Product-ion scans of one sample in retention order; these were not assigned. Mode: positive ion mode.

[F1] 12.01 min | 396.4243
mass=109.105 | height=5
mass=137.130 | height=13
mass=151.147 | height=5
mass=181.196 | height=8
mass=394.212 | height=7
mass=396.419 | height=100

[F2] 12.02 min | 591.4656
mass=105.069 | height=5
mass=111.120 | height=7
mass=123.116 | height=4
mass=177.165 | height=6
mass=211.063 | height=9
mass=221.115 | height=4
mass=233.046 | height=4
mass=235.130 | height=6
mass=256.267 | height=6
mass=257.225 | height=5
mass=274.195 | height=7
mass=335.215 | height=7
mass=336.219 | height=9
mass=419.247 | height=4
mass=464.308 | height=6
mass=503.251 | height=5
mass=531.365 | height=6
mass=542.502 | height=7
mass=546.401 | height=5
mass=549.280 | height=4
mass=572.532 | height=5
mass=574.475 | height=7
mass=574.535 | height=7
mass=575.478 | height=5
mass=576.544 | height=4
mass=588.427 | height=12
mass=589.348 | height=5
mass=589.441 | height=100
mass=589.520 | height=13

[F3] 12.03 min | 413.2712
mass=225.075 | height=7
mass=301.140 | height=6
mass=302.158 | height=10
mass=379.385 | height=8
mass=396.383 | height=5
mass=411.297 | height=9
mass=413.267 | height=100

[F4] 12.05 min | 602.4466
mass=105.069 | height=3
mass=133.063 | height=12
mass=151.073 | height=5
mass=161.058 | height=30
mass=163.075 | height=3
mass=179.070 | height=26
mass=180.074 | height=3
mass=189.055 | height=18
mass=197.080 | height=9
mass=207.065 | height=48
mass=208.068 | height=7
mass=225.076 | height=100
mass=226.078 | height=11
mass=243.088 | height=6
mass=281.139 | height=3
mass=299.154 | height=7
mass=321.131 | height=13
mass=322.135 | height=3
mass=376.178 | height=3
mass=378.191 | height=4
mass=381.153 | height=3
mass=411.275 | height=14
mass=412.279 | height=6
mass=433.255 | height=28
mass=434.262 | height=12
mass=488.304 | height=3
mass=489.320 | height=5
mass=490.310 | height=8
mass=493.281 | height=13
mass=494.277 | height=3
mass=523.399 | height=8
mass=545.379 | height=26
mass=546.385 | height=8
mass=599.424 | height=4
mass=600.422 | height=9
mass=602.439 | height=32

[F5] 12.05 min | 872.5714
mass=235.206 | height=10
mass=242.122 | height=9
mass=273.206 | height=9
mass=298.182 | height=9
mass=308.165 | height=9
mass=314.206 | height=8
mass=326.177 | height=19
mass=327.178 | height=9
mass=344.190 | height=11
mass=354.168 | height=19
mass=372.178 | height=26
mass=390.194 | height=14
mass=391.195 | height=14
mass=408.209 | height=10
mass=441.298 | height=38
mass=455.312 | height=38
mass=456.315 | height=13
mass=531.492 | height=12
mass=533.255 | height=59
mass=534.258 | height=21
mass=561.245 | height=9
mass=592.267 | height=47
mass=593.272 | height=100
mass=594.279 | height=45
mass=595.288 | height=13
mass=605.407 | height=10
mass=640.393 | height=9
mass=701.405 | height=10
mass=753.539 | height=9
mass=812.531 | height=14
mass=813.548 | height=16
mass=814.578 | height=9
mass=869.570 | height=12
mass=869.613 | height=12
mass=870.574 | height=12
mass=870.671 | height=9

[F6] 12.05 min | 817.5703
mass=146.118 | height=7
mass=177.119 | height=7
mass=323.106 | height=5
mass=455.310 | height=6
mass=460.259 | height=7
mass=521.262 | height=5
mass=538.259 | height=37
mass=539.265 | height=92
mass=540.268 | height=25
mass=541.259 | height=16
mass=555.347 | height=5
mass=706.508 | height=8
mass=707.519 | height=7
mass=800.688 | height=5
mass=814.541 | height=10
mass=814.665 | height=7
mass=815.508 | height=8
mass=815.558 | height=6
mass=817.563 | height=100

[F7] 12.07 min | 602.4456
mass=133.066 | height=9
mass=134.069 | height=2
mass=151.076 | height=3
mass=161.060 | height=21
mass=162.061 | height=4
mass=163.074 | height=4
mass=179.071 | height=24
mass=180.075 | height=6
mass=181.084 | height=2
mass=189.054 | height=14
mass=197.081 | height=7
mass=207.066 | height=48
mass=208.069 | height=4
mass=225.077 | height=100
mass=226.079 | height=10
mass=281.136 | height=5
mass=299.150 | height=4
mass=321.131 | height=9
mass=378.186 | height=9
mass=381.150 | height=5
mass=411.275 | height=8
mass=412.276 | height=3
mass=433.258 | height=39
mass=434.261 | height=7
mass=488.300 | height=5
mass=489.313 | height=4
mass=490.315 | height=14
mass=491.320 | height=4
mass=493.277 | height=16
mass=494.283 | height=3
mass=523.399 | height=3
mass=545.382 | height=34
mass=546.385 | height=6
mass=599.421 | height=2
mass=600.425 | height=12
mass=602.440 | height=40

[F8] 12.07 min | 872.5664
mass=137.056 | height=4
mass=191.074 | height=5
mass=205.090 | height=4
mass=273.185 | height=4
mass=308.163 | height=5
mass=326.178 | height=10
mass=344.187 | height=6
mass=354.169 | height=6
mass=372.181 | height=6
mass=373.185 | height=4
mass=390.191 | height=15
mass=408.205 | height=4
mass=441.301 | height=13
mass=442.300 | height=7
mass=455.312 | height=12
mass=456.320 | height=6
mass=532.244 | height=4
mass=533.252 | height=16
mass=534.259 | height=10
mass=577.380 | height=4
mass=592.269 | height=15
mass=593.274 | height=46
mass=594.275 | height=9
mass=595.279 | height=9
mass=605.397 | height=5
mass=640.377 | height=4
mass=700.397 | height=4
mass=752.508 | height=6
mass=791.576 | height=4
mass=812.528 | height=11
mass=813.547 | height=7
mass=817.549 | height=4
mass=869.592 | height=4
mass=870.580 | height=8
mass=870.704 | height=4
mass=872.559 | height=100

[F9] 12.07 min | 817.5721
mass=109.069 | height=6
mass=146.117 | height=15
mass=175.133 | height=8
mass=256.170 | height=8
mass=303.150 | height=8
mass=323.105 | height=7
mass=466.239 | height=6
mass=467.240 | height=10
mass=467.370 | height=5
mass=475.233 | height=5
mass=495.269 | height=6
mass=538.262 | height=36
mass=539.267 | height=100
mass=540.262 | height=34
mass=541.266 | height=8
mass=545.455 | height=7
mass=675.463 | height=8
mass=706.528 | height=7
mass=757.519 | height=7
mass=759.501 | height=12
mass=794.025 | height=7
mass=801.575 | height=5
mass=813.592 | height=10
mass=813.675 | height=9
mass=814.505 | height=8
mass=814.596 | height=9
mass=815.493 | height=11
mass=815.547 | height=12
mass=817.563 | height=99

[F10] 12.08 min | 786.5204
mass=124.088 | height=4
mass=243.172 | height=4
mass=261.108 | height=4
mass=272.161 | height=6
mass=273.144 | height=3
mass=274.152 | height=4
mass=282.148 | height=7
mass=300.156 | height=15
mass=301.136 | height=5
mass=311.122 | height=3
mass=318.168 | height=9
mass=328.149 | height=6
mass=329.156 | height=8
mass=346.167 | height=14
mass=347.163 | height=5
mass=364.170 | height=5
mass=365.182 | height=3
mass=372.189 | height=3
mass=374.236 | height=4
mass=420.272 | height=3
mass=471.268 | height=4
mass=502.252 | height=5
mass=554.352 | height=7
mass=614.363 | height=6
mass=615.358 | height=4
mass=615.403 | height=4
mass=627.325 | height=4
mass=666.471 | height=6
mass=706.532 | height=4
mass=726.491 | height=11
mass=727.519 | height=11
mass=728.514 | height=9
mass=780.752 | height=4
mass=783.508 | height=5
mass=784.507 | height=7
mass=786.514 | height=100

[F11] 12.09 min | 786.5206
mass=122.097 | height=7
mass=143.083 | height=4
mass=216.098 | height=5
mass=238.159 | height=4
mass=254.157 | height=7
mass=255.156 | height=5
mass=272.168 | height=10
mass=282.148 | height=14
mass=300.160 | height=18
mass=301.160 | height=10
mass=317.245 | height=3
mass=318.171 | height=11
mass=319.170 | height=4
mass=323.121 | height=4
mass=328.154 | height=14
mass=346.167 | height=38
mass=347.167 | height=8
mass=364.175 | height=9
mass=418.284 | height=4
mass=420.243 | height=5
mass=463.353 | height=5
mass=502.239 | height=4
mass=554.344 | height=6
mass=593.403 | height=4
mass=614.366 | height=13
mass=666.479 | height=12
mass=667.461 | height=5
mass=671.416 | height=5
mass=674.381 | height=7
mass=705.542 | height=5
mass=706.542 | height=3
mass=726.491 | height=21
mass=727.520 | height=13
mass=728.516 | height=6
mass=783.535 | height=7
mass=786.514 | height=100

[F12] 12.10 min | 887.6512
mass=78.909 | height=3
mass=226.154 | height=3
mass=266.186 | height=4
mass=270.117 | height=3
mass=293.170 | height=2
mass=298.131 | height=4
mass=315.147 | height=3
mass=341.140 | height=3
mass=373.285 | height=3
mass=434.327 | height=4
mass=455.314 | height=100
mass=456.314 | height=31
mass=457.317 | height=9
mass=458.322 | height=2
mass=548.253 | height=4
mass=551.265 | height=2
mass=600.412 | height=3
mass=602.437 | height=4
mass=609.261 | height=5
mass=610.295 | height=3
mass=613.297 | height=3
mass=614.882 | height=3
mass=775.527 | height=5
mass=873.615 | height=3
mass=883.632 | height=2
mass=884.650 | height=3
mass=884.716 | height=3
mass=885.588 | height=7
mass=887.655 | height=20

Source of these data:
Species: Cyanobacteria
MS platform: maXis
Preparation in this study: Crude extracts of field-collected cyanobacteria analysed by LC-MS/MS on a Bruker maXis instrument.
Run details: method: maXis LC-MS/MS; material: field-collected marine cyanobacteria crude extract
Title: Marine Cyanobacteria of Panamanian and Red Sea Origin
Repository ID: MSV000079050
